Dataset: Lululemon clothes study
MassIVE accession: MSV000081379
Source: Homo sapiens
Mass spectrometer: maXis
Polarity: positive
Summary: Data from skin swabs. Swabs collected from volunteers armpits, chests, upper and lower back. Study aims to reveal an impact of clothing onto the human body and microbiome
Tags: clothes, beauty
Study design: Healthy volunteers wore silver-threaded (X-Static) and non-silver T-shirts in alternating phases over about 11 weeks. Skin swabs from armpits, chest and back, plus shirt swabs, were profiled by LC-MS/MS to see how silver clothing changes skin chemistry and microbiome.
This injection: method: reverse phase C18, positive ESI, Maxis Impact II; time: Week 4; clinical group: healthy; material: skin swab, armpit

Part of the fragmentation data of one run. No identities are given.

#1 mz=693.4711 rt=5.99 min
strong (>30%): 693.477
weak (<5%): 184.101 245.081 295.067 305.206 315.065 347.206 393.065 444.290 468.116 499.008 503.332 505.301 506.442 542.693 625.447 630.097 658.300 677.444 682.331 691.382 691.522

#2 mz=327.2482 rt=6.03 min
strong (>30%): 327.250
medium (5-30%): 280.301 310.309
weak (<5%): 112.084 125.149 141.137 203.101 229.055 232.121 236.140 273.224 277.218 291.231 292.309 293.299 296.320 299.044 310.373 310.728 311.314 311.370 325.298

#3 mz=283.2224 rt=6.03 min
strong (>30%): 283.225
medium (5-30%): 97.105 105.034 109.064 155.113 162.994 167.093 169.122 197.154 208.883 209.151 209.868 223.141 229.115 235.092 237.842 242.285 245.894 247.242 249.203 265.157 265.202

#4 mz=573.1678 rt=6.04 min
strong (>30%): 177.121 191.102 233.075 285.199 361.196 363.220 365.140 366.133 369.226 571.156 573.174
medium (5-30%): 111.049 216.126 241.143 247.126 277.118 285.135 424.217 427.262 431.202 435.086 537.375

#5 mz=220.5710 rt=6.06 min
strong (>30%): 105.033 179.004 197.011 215.023
medium (5-30%): 97.004 105.054 106.037 150.985 160.990 161.103 163.053 163.077 165.998 168.980 184.001 198.011 201.008 209.062 209.192 211.879 218.076 219.037

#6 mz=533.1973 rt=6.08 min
strong (>30%): 105.031 362.128 381.104 503.140
medium (5-30%): 117.089 121.105 160.995 163.076 167.072 169.104 189.076 193.121 195.132 257.068 261.161 301.108 399.111 504.140 505.142 521.151 530.341 531.359

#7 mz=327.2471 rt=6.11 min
strong (>30%): 105.034 327.250
medium (5-30%): 106.037 109.103 149.058 160.992 163.074 167.041 173.079 179.003 203.959 215.021 237.114 251.002 253.107 266.134 271.186 282.318 309.134 313.127 315.050 325.104

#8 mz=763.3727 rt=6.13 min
strong (>30%): 365.135 421.232
medium (5-30%): 175.144 222.063 283.175 321.147 367.148 379.185 401.128 405.271 417.083 419.193 419.291 421.732 422.236 435.084 438.096 617.102 619.063 663.280 761.437 761.492

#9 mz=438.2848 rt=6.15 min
strong (>30%): 117.085 435.775 438.287
medium (5-30%): 89.059 99.082 109.068 111.047 123.116 175.110 184.101 246.150 257.012 263.231 271.137 303.153 304.132 341.264 345.149 396.253 417.293 430.305 436.286

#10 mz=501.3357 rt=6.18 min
strong (>30%): 501.337
medium (5-30%): 214.122 220.179 221.117 227.076 227.137 233.197 243.132 285.139 302.155 329.218 333.979 339.237 355.316 365.152 385.207 409.302 421.310 441.728 477.242 495.339 499.367

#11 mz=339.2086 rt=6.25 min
strong (>30%): 203.110 339.211
medium (5-30%): 140.077 169.101 173.047 174.089 202.100 204.115 232.131 233.132 249.101 271.120 281.134 289.296 307.146 310.189 310.689 318.136 318.175 326.214 332.230 337.110

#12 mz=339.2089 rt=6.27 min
strong (>30%): 339.212
medium (5-30%): 174.091 191.058 203.113 232.133 271.121 283.124 289.133 305.143 307.143
weak (<5%): 172.077 209.067 213.173 214.218 231.242 233.126 245.108 301.146 303.118 310.190 311.194 323.246

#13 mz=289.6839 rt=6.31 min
strong (>30%): 174.092 203.112 289.687
medium (5-30%): 113.062 154.078 173.103 179.091 183.097 201.982 202.100 202.129 204.112 205.110 209.070 227.200 231.089 232.135 245.142 249.099 250.103 250.979 260.161

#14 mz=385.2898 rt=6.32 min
strong (>30%): 385.295
medium (5-30%): 117.065 121.105 171.109 228.850 245.077 261.225 281.890 309.178 317.192 340.827 341.187 351.255 359.930 378.661 383.240 383.280
weak (<5%): 125.095 137.123 267.155 289.134 358.326

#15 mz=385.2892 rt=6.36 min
strong (>30%): 385.294
medium (5-30%): 92.046 140.113 151.112 155.109 157.102 161.058 167.036 228.062 237.085 237.990 242.137 249.100 263.060 287.120 297.161 316.349 356.188 363.202 372.214 373.217 383.167

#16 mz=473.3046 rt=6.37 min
strong (>30%): 473.311
medium (5-30%): 117.094 153.074 196.096 197.118 235.062 236.117 261.132 264.069 293.216 354.409 354.795 356.669 376.653 386.276 417.469 427.307 430.377 435.315 437.337 439.839 451.260

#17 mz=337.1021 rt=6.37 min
strong (>30%): 337.102
medium (5-30%): 89.061 95.089 162.004 167.103 174.126 205.110 243.231 258.071 267.113 291.265 293.213 309.224 317.214 319.284 319.858 321.292 323.115 335.153 335.189 335.218 335.371

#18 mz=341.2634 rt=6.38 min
strong (>30%): 341.266
medium (5-30%): 240.236 248.974 283.125 296.295 339.251
weak (<5%): 116.975 137.135 159.090 163.076 163.114 212.164 229.137 230.102 237.167 266.167 281.185 296.156 297.178 329.153 332.199 339.212

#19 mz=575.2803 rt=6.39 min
strong (>30%): 575.285
medium (5-30%): 115.106 134.094 147.078 177.122 207.097 211.097 249.147 290.114 322.153 336.174 358.002 401.759 431.203 455.333 487.869 495.331 495.389 496.401 545.164 573.341 573.397

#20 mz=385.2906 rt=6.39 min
strong (>30%): 385.292
medium (5-30%): 124.080 144.979 172.085 240.127 248.186 260.065 266.121 280.047 299.303 310.318 314.132 318.258 325.140 351.184 355.163 368.137 368.863 373.221 376.209 383.069 383.244

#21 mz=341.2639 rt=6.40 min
strong (>30%): 341.267
medium (5-30%): 306.203 339.207
weak (<5%): 83.088 95.046 109.100 146.099 149.007 163.076 203.087 213.153 217.176 231.052 240.227 241.126 246.182 255.050 296.299 310.147 322.667 326.111 339.114

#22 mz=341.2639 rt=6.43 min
strong (>30%): 104.026 341.267
medium (5-30%): 93.088 104.043 105.026 141.090 163.074 171.070 184.055 215.021 237.152 239.165 240.231 261.157 266.179 268.181 274.177 285.014 291.173 324.171 326.207 339.244

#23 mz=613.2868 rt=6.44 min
strong (>30%): 337.103 613.288
medium (5-30%): 142.171 169.094 189.038 213.121 233.066 268.168 277.091 283.215 289.080 303.195 309.227 309.893 329.232 401.256 489.313 531.386 533.331 535.348 556.329 593.861

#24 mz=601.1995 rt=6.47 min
strong (>30%): 601.206
medium (5-30%): 115.113 134.085 135.102 173.153 174.159 190.104 213.118 231.191 233.075 303.230 366.129 381.095 417.200 434.272 437.296 473.370 479.161 518.369 599.274 599.359 599.407

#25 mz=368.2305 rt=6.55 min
strong (>30%): 368.232
medium (5-30%): 99.082 175.129 191.063 194.101 203.081 203.112 220.106 229.070 231.131 232.135 268.263 289.114 307.142 324.365 327.087 339.206 340.195 340.225 342.071 346.943 347.175

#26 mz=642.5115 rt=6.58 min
strong (>30%): 115.112 173.154 642.516
medium (5-30%): 117.089 131.066 133.090 175.084 191.166 221.135 243.136 249.047 265.128 272.205 292.964 318.213 450.225 561.398 562.401 597.461 599.920 603.564 627.473

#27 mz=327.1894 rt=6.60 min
strong (>30%): 136.976 139.108 148.972 154.061 190.000 199.026 207.018 209.020 209.044 219.208 221.028 237.228 245.074 247.052 249.042 250.072 270.856 280.897 307.060 317.175 325.687 327.192

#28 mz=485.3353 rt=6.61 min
strong (>30%): 81.029 117.091 169.089 175.134 215.146 291.216 315.291 331.206 345.220 389.249 392.954 429.278
medium (5-30%): 85.101 121.101 125.095 133.087 177.087 217.149 247.086 314.206 366.236 369.188

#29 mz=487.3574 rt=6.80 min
strong (>30%): 487.360
weak (<5%): 91.058 101.100 120.082 133.085 209.119 211.131 270.305 285.219 310.924 320.161 325.162 369.150 373.186 379.914 385.223 394.657 401.036 428.465 429.278 455.530 465.345

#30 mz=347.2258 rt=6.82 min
strong (>30%): 347.227
medium (5-30%): 174.090 203.111 231.093 232.133 249.103 289.132 307.144
weak (<5%): 145.068 165.093 173.042 173.129 193.117 204.124 223.124 233.134 252.145 261.147 308.142 318.275 318.726 338.221

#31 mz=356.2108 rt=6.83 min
strong (>30%): 189.015 356.211
medium (5-30%): 109.104 151.048 168.109 173.157 193.001 205.016 206.067 211.016 212.102 244.037 247.049 248.067 261.135 262.069 264.072 289.094 305.110 307.098 327.180 333.303

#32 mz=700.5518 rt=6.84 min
strong (>30%): 700.558
medium (5-30%): 115.112 117.091 160.116 173.126 173.154 174.164 177.084 203.116 227.079 230.124 231.194 250.211 285.149 291.224 347.226 547.664 560.579 591.375 655.496 656.507 697.689

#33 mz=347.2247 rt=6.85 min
strong (>30%): 347.228
medium (5-30%): 174.090 191.063 203.112 231.093 232.132 249.103 261.151 289.132 307.143 329.165
weak (<5%): 173.047 209.075 213.083 221.153 230.139 231.144 232.092 250.106 271.121 318.199 318.710

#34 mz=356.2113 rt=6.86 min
strong (>30%): 117.091 131.093 160.974 189.003 193.018 195.171 203.033 203.067 206.994 207.016 209.016 247.049 251.062 260.046 262.140 286.106 289.091 291.087 299.159 305.083 305.108 356.213

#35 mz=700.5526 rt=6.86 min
strong (>30%): 700.559
medium (5-30%): 97.102 115.120 117.091 143.113 173.154 175.132 179.063 191.166 209.157 231.194 237.115 289.223 309.098 347.223 396.190 478.523 525.098 655.504 697.348 697.477 698.405

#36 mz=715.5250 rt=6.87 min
strong (>30%): 115.115 173.155 191.162 655.497
medium (5-30%): 99.082 115.077 117.090 175.134 215.138 231.200 232.201 233.166 249.209 349.259 365.300 405.941 425.298 449.304 484.317 535.144 540.418 601.682

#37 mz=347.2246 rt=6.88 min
strong (>30%): 347.228
medium (5-30%): 174.089 203.113 232.132
weak (<5%): 145.077 163.083 171.032 173.046 191.058 207.085 213.081 229.076 231.088 249.103 267.115 271.126 287.119 289.132 307.139 318.207 318.703 329.162

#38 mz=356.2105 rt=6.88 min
strong (>30%): 77.061 101.136 161.012 161.136 162.989 174.078 189.005 191.016 193.015 209.030 240.274 247.055 249.059 265.055 289.093 304.107 305.091 307.096 327.121 354.164 354.700 356.208

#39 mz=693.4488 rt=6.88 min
strong (>30%): 693.456
weak (<5%): 125.093 133.084 193.087 209.050 216.108 227.812 240.064 291.088 310.127 323.236 324.178 347.216 348.230 356.213 357.218 358.714 360.817 453.377 505.406 539.209 626.098

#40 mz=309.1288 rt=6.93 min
strong (>30%): 309.130
medium (5-30%): 259.871 291.258
weak (<5%): 150.808 159.182 171.928 179.186 230.836 237.191 240.117 254.036 264.994 286.859 307.230

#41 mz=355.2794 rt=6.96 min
strong (>30%): 355.281
medium (5-30%): 105.042 123.041 169.101 199.062 199.808 233.160 247.978 260.041 271.320 272.320 297.235 337.273 339.284 345.201 351.176 353.395
weak (<5%): 159.165 313.881

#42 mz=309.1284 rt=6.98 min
strong (>30%): 309.130
weak (<5%): 149.019 215.027 233.882 254.891 268.850 277.228 277.878 289.178 293.291 293.901 305.286

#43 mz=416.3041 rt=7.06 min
strong (>30%): 99.080 117.090 118.096 157.123 175.133 233.177
medium (5-30%): 81.031 81.069 97.080 100.085 101.066 101.097 115.078 133.086 158.122 177.122 215.164 234.176 274.216 291.216 358.202 407.310

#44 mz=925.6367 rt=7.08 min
strong (>30%): 925.644
medium (5-30%): 543.971 808.460 922.010
weak (<5%): 232.924 242.062 249.902 250.911 289.125 299.928 328.067 339.945 351.756 376.244 454.936 525.943 619.971 657.979 751.518 871.578 921.708 923.661

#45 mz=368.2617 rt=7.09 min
strong (>30%): 115.111 117.090 173.155
medium (5-30%): 81.032 99.083 118.091 135.103 159.135 175.136 176.133 231.197 232.189 233.174 234.183 242.109 270.312 280.231 291.213 291.233 349.262 351.159 368.259

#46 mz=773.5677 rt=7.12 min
strong (>30%): 115.112 173.152 231.193 232.194 347.285 713.541 714.543 715.546
medium (5-30%): 101.095 115.070 117.093 174.158 176.137 191.166 233.176 247.186 290.243 307.245 323.985 367.264 438.678 713.466

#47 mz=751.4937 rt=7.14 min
strong (>30%): 751.496
medium (5-30%): 385.240 385.736 396.717
weak (<5%): 127.108 149.135 181.087 249.059 251.058 298.098 309.091 377.720 386.220 386.725 387.231 393.151 481.222 597.319 599.284 611.785 612.613 711.952

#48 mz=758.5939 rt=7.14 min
strong (>30%): 758.597
medium (5-30%): 115.109 117.090 171.122 173.153 174.155 203.180 205.207 231.191 251.181 264.178 267.093 285.092 307.241 319.310 376.247 438.295 618.849 751.708 754.451 755.485 756.501

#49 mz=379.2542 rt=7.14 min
strong (>30%): 115.112 172.040 195.132 205.118 229.073 231.145 232.088 250.105 376.754 377.251 379.256
medium (5-30%): 191.056 193.054 203.104 222.137 224.088 247.123 291.149 307.144 314.209 329.113 370.778

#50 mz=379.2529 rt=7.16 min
strong (>30%): 377.253 379.257
medium (5-30%): 131.071 133.102 173.153 174.158 191.053 210.077 212.038 220.928 229.064 271.223 280.771 289.138 309.224 313.180 317.001 355.024 359.228 374.195 376.750 377.160

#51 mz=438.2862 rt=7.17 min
strong (>30%): 438.290
medium (5-30%): 81.064 89.053 109.102 117.089 163.116 177.112 207.054 215.138 221.133 329.066 329.183 333.201 375.159 385.767 419.070 419.318 427.292 427.790 436.286
weak (<5%): 188.149 233.170

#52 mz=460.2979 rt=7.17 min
strong (>30%): 457.343 458.306 460.300
medium (5-30%): 85.108 109.098 114.136 133.049 133.089 135.976 144.072 166.085 205.144 210.117 210.984 232.122 293.073 333.179 337.219 429.286 431.191 435.303 440.453

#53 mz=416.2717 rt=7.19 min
strong (>30%): 414.329 416.277
medium (5-30%): 89.057 133.083 157.177 178.117 181.109 193.098 197.224 231.137 276.794 279.191 283.175 299.831 318.201 325.719 331.129 393.045 396.417 397.241 411.828 414.286

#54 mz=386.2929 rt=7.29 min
strong (>30%): 117.091 175.133
medium (5-30%): 99.080 101.097 115.075 115.090 115.111 116.115 118.091 173.153 233.175 234.174 291.212 309.233 349.254
weak (<5%): 157.124 176.137

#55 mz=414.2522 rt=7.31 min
strong (>30%): 115.112 116.115 247.044 304.113 307.107 414.252
medium (5-30%): 101.092 117.092 185.983 207.012 208.017 209.029 239.232 246.066 249.062 250.062 251.028 260.131 290.157 298.163 362.154 365.144

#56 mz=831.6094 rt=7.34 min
strong (>30%): 115.113 117.090 173.153 231.194 771.580 772.583
medium (5-30%): 101.096 116.114 118.092 159.137 175.134 191.162 233.169 234.170 249.205 289.239 307.243 365.289 407.288 426.327 773.586 829.629

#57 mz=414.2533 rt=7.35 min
strong (>30%): 115.111 173.152 174.076 204.998 209.033 233.066 249.046 262.069 291.091 291.149 363.152 367.146 414.254
medium (5-30%): 163.004 190.011 207.013 262.143 289.087 305.093 310.040 347.146 362.154

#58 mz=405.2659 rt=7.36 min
strong (>30%): 405.268
medium (5-30%): 99.084 115.112 117.092 171.138 173.055 191.060 203.113 231.089 231.139 232.132 245.098 249.099 271.116 281.171 289.139 290.174 307.145 319.192 347.170 376.250 387.224

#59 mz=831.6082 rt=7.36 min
strong (>30%): 115.113 173.153 231.196 771.581 772.584
medium (5-30%): 115.076 116.114 117.092 174.156 176.129 189.008 189.207 191.163 232.201 249.208 289.240 348.286 365.282 423.329 483.355 539.415 773.592

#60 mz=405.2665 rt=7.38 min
strong (>30%): 405.269
medium (5-30%): 115.112 117.095 145.071 171.137 172.140 173.051 173.154 174.094 191.060 195.117 203.110 231.085 232.133 247.089 271.123 289.131 290.681 307.142 329.169 347.177 391.339

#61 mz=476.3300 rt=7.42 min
strong (>30%): 81.031 99.080 115.076 117.091 157.122 175.132
medium (5-30%): 101.096 158.126 159.137 176.136 206.138 215.165 221.140 233.173 273.207 291.219 295.191 349.264 353.228 371.238 411.264 429.282

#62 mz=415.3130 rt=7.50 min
strong (>30%): 115.112 117.091 175.133
medium (5-30%): 101.096 115.076 116.116 118.094 173.154 176.137 233.175 251.184 291.214 349.256
weak (<5%): 135.093 159.138 173.116

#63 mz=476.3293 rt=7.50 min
strong (>30%): 81.030 99.081 117.090 157.121 175.133 215.165 233.176
medium (5-30%): 101.097 115.075 158.127 177.118 206.135 216.171 234.174 251.189 255.159 273.205 291.216 295.188 349.256 371.243 429.283
